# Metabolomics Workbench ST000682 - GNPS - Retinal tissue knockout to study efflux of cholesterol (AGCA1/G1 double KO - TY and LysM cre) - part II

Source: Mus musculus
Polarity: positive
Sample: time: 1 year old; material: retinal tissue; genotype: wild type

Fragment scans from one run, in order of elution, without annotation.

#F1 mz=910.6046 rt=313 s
| MZ | Relative |
| :-: | :-: |
| 725.5421 | 100 |
| 852.5542 | 29 |
| 874.5381 | 25 |
| 724.5389 | 15 |
| 723.5345 | 11 |
| 778.5338 | 7 |
| 691.4693 | 4 |
| 815.4644 | 4 |
| 184.0724 | 3 |
| 386.2766 | 2 |
| 385.2744 | 1 |
| 650.5214 | 1 |

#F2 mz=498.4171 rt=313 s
| MZ | Relative |
| :-: | :-: |
| 165.0892 | 100 |
| 463.3808 | 63 |
| 211.0954 | 52 |
| 193.0856 | 18 |
| 498.4170 | 15 |
| 481.4253 | 9 |
| 137.0953 | 8 |
| 59.0638 | 6 |
| 283.2578 | 3 |
| 147.0773 | 3 |
| 57.0732 | 3 |
| 115.0722 | 2 |
| 137.1346 | 1 |
| 60.0698 | 1 |

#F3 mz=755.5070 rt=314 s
| MZ | Relative |
| :-: | :-: |
| 165.0897 | 100 |
| 463.3782 | 66 |
| 211.0953 | 32 |
| 184.0729 | 30 |
| 498.4225 | 12 |
| 59.0630 | 10 |
| 498.3843 | 9 |
| 431.3872 | 7 |
| 498.3200 | 6 |
| 449.3900 | 6 |
| 498.4728 | 6 |
| 481.4326 | 5 |
| 193.0910 | 3 |
| 147.0805 | 3 |

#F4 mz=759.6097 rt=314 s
| MZ | Relative |
| :-: | :-: |
| 701.5621 | 100 |
| 755.5302 | 90 |
| 184.0729 | 55 |
| 759.6012 | 24 |
| 463.3810 | 16 |
| 165.0911 | 10 |
| 700.4476 | 8 |
| 498.4208 | 7 |
| 211.0966 | 6 |
| 498.3489 | 3 |
| 755.3797 | 3 |
| 755.6428 | 2 |
| 755.6950 | 2 |
| 185.0747 | 2 |

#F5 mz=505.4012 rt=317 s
| MZ | Relative |
| :-: | :-: |
| 59.0629 | 100 |
| 149.0249 | 50 |
| 427.2531 | 39 |
| 203.1292 | 35 |
| 151.0289 | 30 |
| 492.4635 | 29 |
| 363.1648 | 25 |
| 475.2893 | 20 |
| 150.0315 | 18 |
| 427.3544 | 14 |
| 492.5753 | 13 |
| 427.3856 | 12 |
| 307.1104 | 12 |
| 281.1821 | 11 |

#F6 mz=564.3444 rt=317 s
| MZ | Relative |
| :-: | :-: |
| 523.2639 | 100 |
| 159.0804 | 60 |
| 564.3378 | 30 |
| 346.1801 | 16 |
| 219.1723 | 14 |
| 159.0200 | 11 |
| 505.4087 | 10 |
| 253.1276 | 8 |
| 215.0836 | 8 |
| 363.1776 | 8 |
| 203.1313 | 8 |
| 505.4639 | 7 |
| 427.3950 | 7 |
| 492.3998 | 6 |

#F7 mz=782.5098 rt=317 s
| MZ | Relative |
| :-: | :-: |
| 599.5030 | 100 |
| 523.2599 | 37 |
| 564.3410 | 23 |
| 219.1753 | 20 |
| 313.2769 | 17 |
| 346.1802 | 9 |
| 159.0782 | 6 |
| 505.4042 | 6 |
| 597.4813 | 5 |
| 217.1549 | 5 |
| 492.3385 | 5 |
| 132.1393 | 5 |
| 564.4332 | 5 |
| 599.3686 | 4 |

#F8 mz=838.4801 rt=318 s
| MZ | Relative |
| :-: | :-: |
| 828.5576 | 100 |
| 838.4840 | 23 |
| 184.0736 | 21 |
| 599.5038 | 11 |
| 784.5102 | 9 |
| 780.5478 | 5 |
| 649.5208 | 2 |
| 782.5497 | 1 |

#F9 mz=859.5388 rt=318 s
| MZ | Relative |
| :-: | :-: |
| 828.5556 | 100 |
| 838.4768 | 49 |
| 599.4987 | 16 |
| 780.5460 | 11 |
| 784.5154 | 9 |
| 59.0626 | 8 |
| 184.0734 | 6 |
| 649.5223 | 5 |
| 674.5179 | 3 |
| 838.6082 | 2 |
| 782.5401 | 1 |

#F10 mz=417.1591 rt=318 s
| MZ | Relative |
| :-: | :-: |
| 417.1561 | 100 |
| 400.3538 | 44 |
| 147.1151 | 22 |
| 228.9996 | 19 |
| 57.0724 | 17 |
| 279.1224 | 10 |
| 139.1158 | 9 |
| 143.0723 | 8 |
| 144.0895 | 6 |
| 130.0612 | 5 |
| 59.0583 | 4 |
| 59.0664 | 2 |

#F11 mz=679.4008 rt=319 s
| MZ | Relative |
| :-: | :-: |
| 653.4430 | 100 |
| 670.4703 | 35 |
| 621.3459 | 19 |
| 59.0629 | 10 |
| 119.0863 | 6 |
| 385.2970 | 3 |
| 519.3735 | 3 |
| 533.3510 | 2 |

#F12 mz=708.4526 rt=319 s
| MZ | Relative |
| :-: | :-: |
| 704.5248 | 100 |
| 701.5607 | 60 |
| 184.0738 | 36 |
| 679.3860 | 10 |
| 88.1133 | 8 |
| 653.4399 | 4 |
| 621.3491 | 3 |
| 704.5961 | 1 |
| 670.4794 | 1 |
| 704.4274 | 1 |

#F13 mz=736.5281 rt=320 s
| MZ | Relative |
| :-: | :-: |
| 711.4963 | 100 |
| 736.5213 | 67 |
| 595.4736 | 22 |
| 704.5286 | 5 |
| 708.4434 | 4 |
| 184.0734 | 4 |
| 701.5638 | 3 |
| 311.2620 | 2 |
| 718.5167 | 2 |

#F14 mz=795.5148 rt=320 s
| MZ | Relative |
| :-: | :-: |
| 575.5042 | 100 |
| 736.5231 | 97 |
| 760.5159 | 86 |
| 711.4906 | 72 |
| 595.4745 | 29 |
| 623.5046 | 27 |
| 758.5170 | 17 |
| 758.4838 | 15 |
| 184.0736 | 11 |
| 702.5518 | 5 |
| 619.4769 | 4 |
| 143.1206 | 3 |
| 708.4432 | 3 |
| 737.5194 | 3 |

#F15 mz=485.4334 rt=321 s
| MZ | Relative |
| :-: | :-: |
| 352.3559 | 100 |
| 447.3444 | 84 |
| 149.0222 | 63 |
| 340.3586 | 41 |
| 59.0619 | 15 |
| 289.1844 | 14 |
| 307.1874 | 11 |
| 167.0338 | 6 |
| 307.2064 | 3 |
| 352.2391 | 3 |
| 352.3093 | 2 |
| 352.2613 | 2 |
| 447.2275 | 2 |
| 339.2773 | 2 |

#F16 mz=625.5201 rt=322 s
| MZ | Relative |
| :-: | :-: |
| 625.5178 | 100 |
| 352.3579 | 35 |
| 447.3489 | 31 |
| 340.3548 | 15 |
| 149.0224 | 12 |
| 339.2858 | 10 |
| 485.4305 | 5 |
| 289.1795 | 5 |
| 307.1877 | 4 |
| 59.0626 | 3 |
| 485.3557 | 3 |
| 485.3150 | 2 |
| 623.5344 | 2 |
| 119.0871 | 2 |

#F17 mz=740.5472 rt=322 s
| MZ | Relative |
| :-: | :-: |
| 728.5237 | 100 |
| 184.0725 | 32 |
| 689.5585 | 27 |
| 740.5446 | 20 |
| 717.5919 | 4 |
| 88.1119 | 3 |
| 625.5219 | 1 |
| 717.5137 | 1 |

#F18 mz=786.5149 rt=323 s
| MZ | Relative |
| :-: | :-: |
| 778.5406 | 100 |
| 786.5148 | 38 |
| 184.0727 | 23 |
| 645.4871 | 19 |
| 601.5199 | 13 |
| 728.5223 | 12 |
| 740.5382 | 1 |

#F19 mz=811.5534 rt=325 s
| MZ | Relative |
| :-: | :-: |
| 599.5059 | 100 |
| 626.5237 | 57 |
| 788.5394 | 19 |
| 771.5188 | 10 |
| 313.2739 | 8 |
| 670.4911 | 6 |
| 625.5173 | 5 |
| 575.5059 | 4 |
| 339.2893 | 3 |
| 647.4993 | 3 |
| 340.2923 | 3 |
| 730.5352 | 2 |
| 603.5273 | 2 |
| 361.2749 | 1 |

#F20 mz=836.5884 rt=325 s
| MZ | Relative |
| :-: | :-: |
| 626.5248 | 100 |
| 811.5333 | 82 |
| 599.5046 | 55 |
| 651.5330 | 38 |
| 788.5413 | 13 |
| 625.5188 | 9 |
| 670.4917 | 8 |
| 771.5237 | 7 |
| 339.2934 | 6 |
| 778.5423 | 6 |
| 340.2923 | 5 |
| 695.5058 | 5 |
| 650.5257 | 2 |
| 624.5300 | 2 |

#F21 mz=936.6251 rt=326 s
| MZ | Relative |
| :-: | :-: |
| 878.5695 | 100 |
| 936.6237 | 31 |
| 184.0728 | 10 |
| 932.5466 | 5 |
| 875.7692 | 1 |

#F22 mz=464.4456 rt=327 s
| MZ | Relative |
| :-: | :-: |
| 429.3744 | 100 |
| 203.1287 | 27 |
| 165.0898 | 16 |
| 447.3525 | 9 |
| 427.3862 | 9 |
| 264.2710 | 8 |
| 315.2510 | 5 |
| 444.3936 | 4 |
| 163.1103 | 4 |
| 139.1102 | 4 |
| 177.0938 | 4 |
| 289.2111 | 3 |
| 191.1047 | 3 |
| 205.1219 | 3 |

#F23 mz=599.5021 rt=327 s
| MZ | Relative |
| :-: | :-: |
| 429.3716 | 100 |
| 599.5070 | 87 |
| 264.2684 | 82 |
| 464.4462 | 70 |
| 313.2760 | 10 |
| 203.1271 | 10 |
| 282.2767 | 10 |
| 165.0901 | 7 |
| 252.2708 | 6 |
| 482.4231 | 6 |
| 427.3877 | 6 |
| 446.4369 | 5 |
| 427.3689 | 5 |
| 444.4182 | 5 |

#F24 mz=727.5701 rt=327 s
| MZ | Relative |
| :-: | :-: |
| 721.5844 | 100 |
| 184.0734 | 63 |
| 599.5066 | 25 |
| 429.3730 | 17 |
| 464.4464 | 13 |
| 727.5734 | 13 |
| 264.2702 | 9 |
| 313.2769 | 3 |
| 482.4482 | 3 |
| 721.6539 | 3 |
| 282.2879 | 1 |
| 252.2705 | 1 |
| 427.3836 | 1 |

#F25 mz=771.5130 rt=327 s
| MZ | Relative |
| :-: | :-: |
| 730.5414 | 100 |
| 184.0740 | 33 |
| 721.5872 | 11 |
| 599.5043 | 5 |
| 727.5671 | 2 |
| 771.5214 | 2 |
| 429.3669 | 1 |

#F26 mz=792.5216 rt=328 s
| MZ | Relative |
| :-: | :-: |
| 730.5413 | 100 |
| 792.5229 | 23 |
| 385.2732 | 15 |
| 184.0735 | 12 |
| 721.5739 | 6 |
| 599.5033 | 5 |
| 721.6077 | 5 |
| 727.5809 | 4 |
| 771.5137 | 3 |
| 310.2759 | 3 |
| 774.5419 | 1 |

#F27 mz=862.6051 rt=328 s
| MZ | Relative |
| :-: | :-: |
| 730.5397 | 100 |
| 804.5523 | 41 |
| 792.5252 | 31 |
| 385.2751 | 20 |
| 677.5472 | 14 |
| 184.0730 | 12 |
| 721.5860 | 9 |
| 599.4995 | 5 |
| 602.5277 | 4 |
| 310.2752 | 3 |
| 771.5154 | 2 |
| 727.5715 | 2 |
| 607.5110 | 2 |
| 603.5344 | 2 |

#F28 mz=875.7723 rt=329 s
| MZ | Relative |
| :-: | :-: |
| 854.5657 | 100 |
| 754.5369 | 66 |
| 184.0732 | 30 |
| 692.5253 | 28 |
| 851.8587 | 1 |

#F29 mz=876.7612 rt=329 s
| MZ | Relative |
| :-: | :-: |
| 854.5643 | 100 |
| 754.5378 | 58 |
| 692.5239 | 22 |
| 184.0733 | 16 |
| 599.5025 | 3 |
| 859.5208 | 2 |

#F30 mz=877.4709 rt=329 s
| MZ | Relative |
| :-: | :-: |
| 854.5698 | 100 |
| 754.5383 | 70 |
| 184.0730 | 26 |
| 692.5237 | 24 |
| 599.4897 | 3 |
| 875.5729 | 3 |
| 600.5114 | 2 |
| 754.6093 | 2 |
| 599.5324 | 2 |
| 851.8638 | 2 |
| 599.5128 | 1 |
| 693.5135 | 1 |
| 649.5204 | 1 |
| 615.5203 | 1 |
